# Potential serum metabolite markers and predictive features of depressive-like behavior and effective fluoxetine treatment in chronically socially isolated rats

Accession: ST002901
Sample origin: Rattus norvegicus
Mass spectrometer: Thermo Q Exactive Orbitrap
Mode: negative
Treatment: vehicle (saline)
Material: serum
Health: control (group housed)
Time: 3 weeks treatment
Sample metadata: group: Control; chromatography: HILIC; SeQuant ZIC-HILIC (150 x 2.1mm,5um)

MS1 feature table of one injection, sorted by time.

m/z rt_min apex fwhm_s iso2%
253.0501 13.37 1.7e6 13 4
89.0250 13.53 4.1e7 13 1
630.8029 13.59 1.2e6 17 -
92.0351 13.70 6.6e5 20 -
91.0043 13.87 1.8e6 17 -
302.1012 13.98 1.6e7 17 2
242.0803 13.98 5.7e6 17 1
559.2038 13.98 5.9e5 13 4
90.0284 14.09 1.4e6 13 -
92.0351 14.14 6.8e5 33 -
91.0043 14.25 2.1e6 43 -
90.0284 14.25 1.3e6 20 -
89.0251 14.58 3.9e7 26 -
87.0094 14.80 1.3e6 33 -
92.0351 14.80 6.6e5 13 -
90.0284 15.02 1.3e6 20 -
87.0094 15.13 1.3e6 20 -
158.9796 15.13 1.1e6 66 14
89.0251 15.35 3.7e7 13 1
186.1257 15.35 1.3e6 13 -
87.0094 15.46 1.3e6 13 -
92.0350 15.62 6.7e5 23 -
61.9883 15.84 6.5e5 46 -
87.0094 15.89 1.3e6 23 -
96.9610 15.89 8.4e5 23 -
163.0743 16.06 2.3e6 16 -
154.0634 16.16 6.4e7 13 -
89.0251 16.16 4.3e7 42 1
163.0744 16.16 1.1e7 10 -
309.1316 16.16 1.5e6 13 -
87.0094 16.16 1.4e6 13 -
110.0737 16.16 8.7e5 13 -
331.1136 16.16 7.1e5 13 -
155.0604 16.16 7.0e5 13 -
92.0351 16.22 7.9e5 13 -
89.0251 16.33 4.1e7 13 -
92.0351 16.44 8.2e5 13 -
173.1052 16.49 6.9e7 13 -
89.0250 16.49 4.4e7 20 -
131.0838 16.49 2.4e7 13 -
183.1133 16.49 3.6e6 13 -
91.0043 16.49 2.3e6 23 -
156.0790 16.49 1.7e6 13 3
347.2159 16.49 1.7e6 13 -
219.1102 16.49 1.2e6 13 -
174.1026 16.49 1.0e6 13 -
393.2215 16.49 9.7e5 13 -
138.0946 16.49 8.1e5 13 -
241.0921 16.49 7.1e5 16 -
567.3330 16.49 6.7e5 13 -
168.0788 16.65 5.0e6 16 -
90.0284 16.65 1.3e6 16 -
145.0994 16.87 9.1e6 13 -
112.9870 16.87 2.0e6 102 -
90.0284 16.87 1.4e6 26 -
92.0351 16.87 8.1e5 26 -
225.0998 16.87 8.0e5 13 -
90.0283 16.93 1.3e6 13 -
89.0250 17.09 4.2e7 26 -
91.0043 17.09 2.1e6 56 -
239.1153 17.15 6.0e5 13 -
89.0250 17.26 4.1e7 16 -
131.0838 17.26 1.5e6 13 -
92.0351 17.26 8.4e5 26 -
89.0251 17.42 3.8e7 10 -
87.0094 17.70 1.2e6 30 -
89.0250 17.75 3.9e7 20 -
112.9870 17.75 1.8e6 30 -
91.0043 17.81 2.1e6 23 -
92.0350 18.03 7.5e5 13 -
89.0250 18.09 3.9e7 20 -
87.0094 18.09 1.3e6 17 -
91.0043 18.14 2.7e6 20 -
112.9870 18.14 1.9e6 43 -
307.1512 18.14 1.8e6 13 2
92.0351 18.14 8.3e5 50 -
89.0251 18.42 3.9e7 36 -
91.0043 18.42 2.4e6 13 -
92.0352 18.42 8.3e5 23 -
87.0094 18.69 1.2e6 13 -
91.0043 18.74 2.3e6 20 -
89.0252 18.85 3.5e7 13 -
87.0094 18.91 1.2e6 13 -
91.0043 18.96 2.0e6 13 -
89.0250 19.07 3.9e7 33 -
87.0094 19.13 1.2e6 13 -
103.0411 19.13 6.0e5 419 -
92.0351 19.35 8.5e5 59 -
90.0284 19.40 1.3e6 36 -
91.0043 19.46 2.3e6 20 -
92.0351 19.68 8.1e5 10 -
89.0251 19.73 3.7e7 43 -
89.0250 19.90 3.6e7 49 -
174.9570 20.12 4.6e6 33 1
91.0043 20.17 2.4e6 23 -
87.0094 20.17 1.2e6 16 -
92.0350 20.44 7.7e5 26 -
89.0251 20.66 3.7e7 30 -
92.0351 20.88 8.5e5 33 -
89.0251 20.94 3.8e7 16 -
87.0094 20.94 1.2e6 29 -
90.0284 21.10 1.2e6 20 -
112.9870 21.27 1.9e6 214 -
91.0043 21.32 2.5e6 53 -
90.0284 21.32 1.3e6 59 -
92.0352 21.32 8.7e5 33 -
90.0283 21.43 1.1e6 13 -
89.0250 21.87 3.6e7 23 -
87.0094 21.87 1.2e6 17 -
91.0042 21.98 1.9e6 20 -
89.0250 22.09 3.5e7 17 -
87.0094 22.20 1.2e6 36 -
92.0352 22.53 8.2e5 20 -
91.0043 22.75 2.3e6 13 -
160.8430 22.81 6.3e5 16 -
89.0250 22.86 3.5e7 30 -
91.0043 22.97 2.6e6 30 -
87.0094 22.97 1.2e6 30 -
190.9293 23.02 2.2e6 40 1
146.9398 23.02 9.1e5 36 1
112.9870 23.30 1.8e6 83 -
89.0251 23.36 3.4e7 23 -
92.0351 23.36 8.5e5 13 -
90.0284 23.63 1.1e6 43 -
92.0352 23.69 8.6e5 86 -
87.0094 23.74 1.2e6 86 -
89.0250 23.80 3.4e7 26 -
112.9870 23.80 1.8e6 33 -
160.8430 23.80 6.1e5 36 -
91.0044 24.18 2.2e6 30 -
112.9871 24.24 1.6e6 201 -
89.0251 24.29 3.3e7 26 -
170.8342 24.29 6.9e5 43 51
89.0251 24.62 3.3e7 39 -
91.0043 24.62 2.1e6 20 -
160.8431 24.78 8.0e5 20 -
89.0250 24.84 3.4e7 23 1
162.8402 24.89 8.1e5 33 -
90.0283 24.95 1.2e6 13 -
92.0352 24.95 8.4e5 36 -
90.0283 25.55 9.6e5 13 -
92.0351 25.55 7.3e5 40 -
90.0284 25.61 9.7e5 43 -
160.8431 25.72 1.1e6 59 -
90.0284 25.72 1.0e6 10 -
89.0252 25.88 2.6e7 13 -
89.0250 25.99 2.8e7 26 -
160.8431 26.05 1.1e6 17 -
162.8402 26.05 1.0e6 69 -
92.0352 26.21 6.4e5 36 -
160.8431 26.32 1.2e6 16 -
162.8402 26.32 1.1e6 16 -
87.0094 26.43 9.3e5 26 -
90.0284 26.43 9.2e5 69 -
89.0251 26.76 2.6e7 13 -
87.0094 26.76 8.5e5 10 -
160.8431 26.98 2.0e6 40 -
162.8402 26.98 1.8e6 89 32
187.8619 26.98 1.2e6 139 64
87.0094 26.98 9.0e5 17 -
89.0251 27.09 2.6e7 33 -
87.0094 27.15 8.5e5 23 -
160.8431 27.20 2.0e6 30 -
90.0283 27.31 7.9e5 17 -
90.0284 27.64 7.5e5 30 -
89.0251 27.81 2.2e7 30 -
160.8431 28.03 1.4e6 13 -
90.0284 28.03 7.6e5 37 -
87.0094 28.31 6.4e5 13 -
89.0251 28.37 1.8e7 40 -
160.8431 28.53 1.1e6 37 -
162.8402 28.53 1.1e6 37 -
197.8087 28.53 8.0e5 115 -
195.8116 28.53 6.0e5 118 -
61.9882 29.32 7.7e5 44 -
89.0252 29.44 1.4e7 14 1
89.0250 29.55 1.5e7 41 1
89.0251 31.36 8.9e6 50 -
61.9883 31.42 9.4e5 137 -
89.0250 31.66 8.4e6 39 -
89.0250 32.07 8.7e6 25 -
61.9883 32.31 1.1e6 42 -
89.0251 32.37 7.8e6 14 -
89.0251 32.66 7.6e6 14 -
